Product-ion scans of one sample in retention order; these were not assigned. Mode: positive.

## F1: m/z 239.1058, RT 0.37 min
67.0564  0.04
81.0699  0.09
84.0788  0.05
96.9198  0.10
98.9168  0.13
112.8942  0.06
120.0801  0.05
123.1159  0.46
131.1177  0.08
135.1160  0.04
138.9380  0.10
140.9344  0.07
148.0776  0.05
163.0742  0.05
166.0838  0.58
169.1037  0.08
192.0444  0.03
239.1043  1.00

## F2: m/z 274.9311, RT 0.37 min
80.9508  0.02
94.9311  0.01
96.9256  0.01
98.9164  0.01
104.9923  0.02
114.8946  0.09
116.8904  0.12
136.9380  0.02
171.1187  0.02
192.9698  0.09
192.9817  0.03
193.0011  0.05
193.0331  0.02
207.0997  0.02
214.9561  0.03
231.0428  0.01
240.1609  0.03
274.9312  1.00

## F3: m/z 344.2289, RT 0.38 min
96.9235  0.09
112.8960  1.00
114.8913  0.42
177.1151  0.10
215.0273  0.09
246.7768  0.11
246.7898  0.10
261.9227  0.13
262.7566  0.16
262.9249  0.17
268.8328  0.31
270.8209  0.29
270.8366  0.18
291.1998  0.17
303.1443  0.21
326.9963  0.25
327.0771  0.89
327.2044  0.53

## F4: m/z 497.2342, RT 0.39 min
136.9395  0.44
218.9427  0.39
234.9160  0.20
300.9461  0.13
316.9204  0.44
317.1153  0.02
332.8951  0.09
398.9235  0.14
414.8977  0.04
497.2362  1.00

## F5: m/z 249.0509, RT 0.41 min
111.0413  0.02
114.8916  0.02
132.1400  0.02
136.0729  0.05
140.0761  0.02
143.0864  0.05
150.9756  0.05
166.1312  0.03
166.9493  0.44
199.1044  0.01
200.1020  0.01
203.1789  0.02
207.0180  0.03
214.1625  0.04
217.1084  0.04
231.1734  0.03
232.1349  0.03
249.0513  1.00

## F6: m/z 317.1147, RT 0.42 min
136.9398  1.00
218.9427  0.51
234.9171  0.22
317.1143  0.82

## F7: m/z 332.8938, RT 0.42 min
136.9394  1.00
234.9165  0.86
332.8918  0.41

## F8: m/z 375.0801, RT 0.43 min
112.8946  0.11
136.9385  0.02
178.8724  0.01
202.9662  0.01
276.8885  0.01
276.9044  0.06
277.0289  0.02
277.0753  0.09
277.0910  0.02
277.1152  0.01
287.0953  0.01
292.8750  0.10
292.9090  0.03
293.0229  0.01
293.0636  0.08
293.0979  0.01
293.1204  0.01
375.0796  1.00

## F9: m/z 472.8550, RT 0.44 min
112.8958  0.35
136.9411  0.50
188.9306  0.22
234.9176  0.21
283.0865  0.19
290.9011  0.22
292.8731  1.00
293.0495  0.18
293.0993  0.41
317.1082  0.24
375.0902  0.49
375.1577  0.27
390.1695  0.17
391.1240  0.17
391.1578  0.25
413.1200  0.16
413.1677  0.32
472.8537  0.89

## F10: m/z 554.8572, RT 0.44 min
234.9223  0.14
277.0831  1.00
277.1136  0.13
292.8706  0.21
317.1124  0.25
339.1254  0.14
341.1388  0.15
375.1390  0.17
391.0886  0.15
451.1235  0.16
456.8720  0.14
457.0840  0.17
457.1834  0.22
457.2709  0.23
472.8553  0.15
473.1592  0.16
495.1224  0.37
554.8523  0.45

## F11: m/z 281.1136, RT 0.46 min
84.0810  0.04
121.0265  0.07
123.1170  0.22
136.9738  0.05
138.9731  0.05
140.1439  0.03
142.0836  0.05
149.0223  0.57
150.0255  0.77
151.0278  1.00
182.9651  0.03
205.0784  0.09
206.0866  0.07
207.0909  0.20
208.1333  0.42
246.1541  0.04
263.1694  0.05
264.1947  0.04

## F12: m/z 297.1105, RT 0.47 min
59.0630  0.07
121.0251  0.07
122.0298  0.03
149.0231  0.92
150.0257  1.00
153.0911  0.02
160.9023  0.02
205.0862  0.11
206.0878  0.29
265.1465  0.04
279.1567  0.06
279.1938  0.03
279.2200  0.08
280.1614  0.40
280.1879  0.02
297.1092  0.76

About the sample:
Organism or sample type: Mus musculus
Study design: Macrophages from wild type and RAGE knockout mice were left untreated or exposed to BSA control, palmitate plus oleate, or conditioned media from adipocytes treated with BSA or palmitate plus oleate. The study examines how fatty acids and genotype affect macrophage lipid levels, with 4 replicates per group.
Method: QTOF positive mode
Genotype: RAGE knockout
Material: macrophages
Title: Metabolomics Workbench ST000684 - GNPS - Effect of fatty acids on macrophage (wild type versus knockout) lipid levels
